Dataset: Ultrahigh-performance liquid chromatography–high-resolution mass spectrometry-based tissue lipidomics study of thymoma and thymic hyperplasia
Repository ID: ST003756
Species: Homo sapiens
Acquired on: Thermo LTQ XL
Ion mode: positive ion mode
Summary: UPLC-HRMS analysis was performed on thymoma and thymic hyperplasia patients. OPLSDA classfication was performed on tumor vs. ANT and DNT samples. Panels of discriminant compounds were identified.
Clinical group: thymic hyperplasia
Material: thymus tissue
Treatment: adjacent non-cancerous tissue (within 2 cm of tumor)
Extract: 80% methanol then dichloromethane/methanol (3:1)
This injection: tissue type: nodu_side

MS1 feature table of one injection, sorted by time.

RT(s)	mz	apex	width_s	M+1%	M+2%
506	798.540	4.1e4	24	-	-
506	932.621	3.6e4	12	-	-
506	429.457	3.3e4	7	-	-
506	810.494	3.0e4	13	61	-
506	810.720	2.7e4	12	-	-
506	799.798	2.3e4	20	-	-
506	966.273	2.2e4	5	-	-
506	184.073	1.5e4	4	-	-
506	184.170	1.3e4	32	-	-
506	773.610	1.3e4	15	-	-
506	524.625	1.2e4	8	-	-
506	315.520	1.2e4	7	-	-
507	797.624	5.2e4	15	-	-
507	810.670	5.1e4	18	48	-
507	760.672	4.9e4	5	54	-
507	832.580	4.5e4	13	-	-
507	810.502	3.8e4	11	48	-
507	760.719	3.3e4	9	-	-
507	810.695	2.7e4	4	-	-
507	786.696	1.9e4	6	-	-
507	748.527	1.7e4	26	-	-
507	787.557	1.6e4	7	-	-
507	804.566	1.5e4	11	-	-
507	520.508	1.4e4	23	-	-
508	810.680	5.7e4	13	52	-
509	760.337	1.5e4	9	125	-
510	786.650	4.1e4	11	-	-
510	760.703	2.8e4	6	-	-
510	933.625	1.8e4	14	-	-
510	798.623	1.7e4	10	-	-
510	1143.925	1.1e4	21	-	-
511	734.541	8.5e4	5	-	-
511	608.524	8.3e4	16	39	-
511	811.650	5.9e4	6	25	-
511	787.630	5.5e4	8	-	-
511	734.485	1.4e4	4	-	-
512	796.621	9.5e4	16	-	-
512	746.570	4.1e4	14	49	-
513	734.703	1.5e4	12	-	-
513	430.408	1.2e4	11	-	-
513	786.564	5.8e4	13	-	-
513	539.522	4.1e4	17	-	-
513	735.617	1.7e4	7	-	-
513	125.986	1.5e4	24	-	-
513	760.798	1.4e4	8	-	-
513	760.355	1.4e4	7	-	-
513	734.727	1.4e4	10	-	-
513	734.410	1.2e4	5	103	-
514	782.605	4.5e4	12	53	-
514	734.526	3.5e4	26	-	-
514	734.670	2.1e4	12	-	-
514	734.479	1.9e4	12	-	-
514	406.329	1.7e4	13	-	-
514	701.548	1.4e4	9	-	-
515	756.552	4.2e4	15	49	-
515	734.507	3.5e4	12	-	-
515	818.603	3.2e4	10	42	-
515	734.646	2.9e4	12	38	-
515	137.045	2.2e4	9	-	-
515	184.073	1.6e4	8	-	-
515	114.066	1.1e4	9	-	-
516	906.606	6.0e4	24	42	-
516	734.516	5.1e4	13	-	-
516	734.627	4.7e4	7	32	-
516	734.660	2.9e4	11	51	-
516	735.626	2.0e4	16	-	-
516	757.594	1.9e4	12	-	-
516	734.445	1.7e4	9	-	-
516	732.629	1.7e4	8	-	-
516	732.592	1.3e4	8	-	-
516	708.512	1.2e4	19	-	-
516	760.855	1.1e4	6	-	-
517	734.540	9.8e4	12	-	-
517	734.611	6.2e4	18	-	-
517	862.629	4.1e4	18	57	-
517	734.636	4.0e4	12	37	-
517	429.404	3.9e4	14	-	-
517	772.524	2.1e4	12	-	-
517	734.681	1.3e4	12	-	-
518	582.592	4.8e4	5	19	-
518	734.472	1.9e4	15	-	-
518	142.026	1.7e4	23	-	-
518	763.531	1.7e4	28	-	-
519	756.591	6.0e4	12	-	-
519	382.331	1.4e4	18	-	-
520	761.461	1.2e4	7	-	-
521	734.529	3.4e4	4	-	-
521	760.742	2.0e4	27	-	-
521	761.511	1.6e4	6	-	-
521	797.599	1.4e4	9	-	-
521	241.561	1.3e4	9	-	-
521	734.717	1.3e4	7	-	-
521	618.391	1.3e4	6	-	-
521	761.691	1.2e4	12	-	-
521	786.798	2.8e4	5	-	-
521	429.441	2.1e4	8	-	-
521	787.701	2.0e4	6	-	-
521	116.143	1.5e4	26	-	-
521	812.665	1.2e4	13	-	-
521	760.393	1.2e4	5	-	-
521	315.508	1.1e4	7	-	-
521	197.996	1.1e4	51	-	-
522	786.650	9.9e4	5	50	-
522	787.558	7.4e4	16	-	-
522	794.622	3.2e4	11	-	-
523	199.949	2.1e4	6	-	-
523	812.651	1.6e4	14	-	-
524	788.574	4.3e4	17	-	-
524	813.636	3.8e4	16	-	-
524	786.328	3.4e4	5	72	-
524	786.852	2.5e4	14	58	-
524	762.623	1.5e4	6	-	-
524	788.702	1.5e4	7	-	-
525	198.077	5.9e4	22	-	-
525	787.491	3.8e4	16	-	-
525	760.483	3.1e4	17	-	-
525	786.864	2.5e4	10	77	-
525	786.226	2.2e4	11	-	-
525	798.091	2.0e4	5	-	-
525	122.125	1.3e4	30	-	-
525	786.959	1.3e4	5	-	-
526	760.630	7.2e4	8	-	-
526	196.903	3.2e4	22	-	-
526	786.886	2.4e4	14	-	-
526	786.304	2.3e4	15	152	-
526	799.807	2.3e4	16	-	-
526	786.314	2.1e4	13	152	-
526	902.567	2.1e4	18	-	-
526	786.916	2.0e4	11	108	-
526	786.216	1.9e4	11	-	-
526	193.360	1.9e4	17	-	-
526	786.137	1.2e4	8	-	-
527	842.579	5.2e4	12	-	-
527	787.475	3.2e4	16	-	-
527	787.745	2.6e4	22	64	-
527	786.194	2.3e4	10	-	-
527	786.206	2.1e4	9	-	-
527	786.284	2.1e4	6	-	-
527	786.986	1.8e4	11	115	-
527	789.166	1.8e4	8	-	-
527	787.011	1.7e4	5	61	-
527	787.020	1.7e4	11	104	-
527	780.237	1.2e4	15	-	-
528	786.426	3.8e4	13	95	-
528	787.752	2.8e4	13	59	-
528	787.769	2.5e4	15	-	-
528	273.494	2.4e4	17	-	-
528	196.778	2.4e4	13	-	-
528	787.461	2.2e4	11	80	-
528	174.691	1.9e4	10	-	-
528	760.457	1.4e4	11	-	-
528	787.030	1.2e4	7	140	-
528	786.167	1.2e4	8	-	-
528	786.184	1.1e4	6	-	-
528	809.585	6.9e4	27	-	-
528	786.446	5.5e4	11	74	-
528	786.479	5.3e4	17	86	-
528	692.522	5.1e4	13	38	-
528	786.461	4.4e4	12	94	-
528	786.392	4.2e4	10	96	-
528	786.753	4.2e4	11	58	39
528	786.404	4.0e4	12	143	-
528	786.353	3.6e4	15	48	-
528	429.459	2.7e4	8	-	-
528	789.168	1.9e4	6	-	-
528	870.551	1.9e4	16	-	-
528	966.277	1.8e4	8	-	-
528	787.834	1.6e4	8	-	-
528	787.777	1.5e4	12	-	-
529	786.689	1.0e5	13	53	17
529	787.649	9.9e4	10	18	-
529	196.653	7.2e4	20	-	-
529	198.075	5.8e4	7	-	-
529	786.451	5.1e4	6	81	-
529	787.708	5.0e4	10	-	-
529	812.633	4.1e4	4	-	-
529	760.644	4.1e4	11	-	-
529	786.842	3.0e4	11	53	-
529	786.817	2.9e4	12	-	-
529	786.364	2.5e4	16	216	-
529	786.972	2.0e4	17	-	-
529	174.802	2.0e4	11	-	-
529	787.389	1.9e4	16	-	-
529	786.945	1.8e4	5	123	-
529	199.959	1.8e4	4	-	-
529	618.419	1.5e4	6	-	-
529	786.253	1.5e4	17	-	-
529	843.584	1.4e4	10	-	-
529	793.048	1.3e4	15	-	-
530	786.514	6.7e4	16	53	-
530	787.660	5.7e4	12	31	-
530	199.955	3.9e4	5	-	-
530	788.580	3.3e4	12	-	-
530	786.290	2.5e4	9	-	-
530	786.275	2.2e4	11	128	-
530	797.589	1.9e4	14	-	-
530	786.892	1.5e4	9	135	-
530	761.674	1.2e4	9	-	-
530	250.956	1.1e4	7	-	-
531	824.554	4.2e4	29	55	-
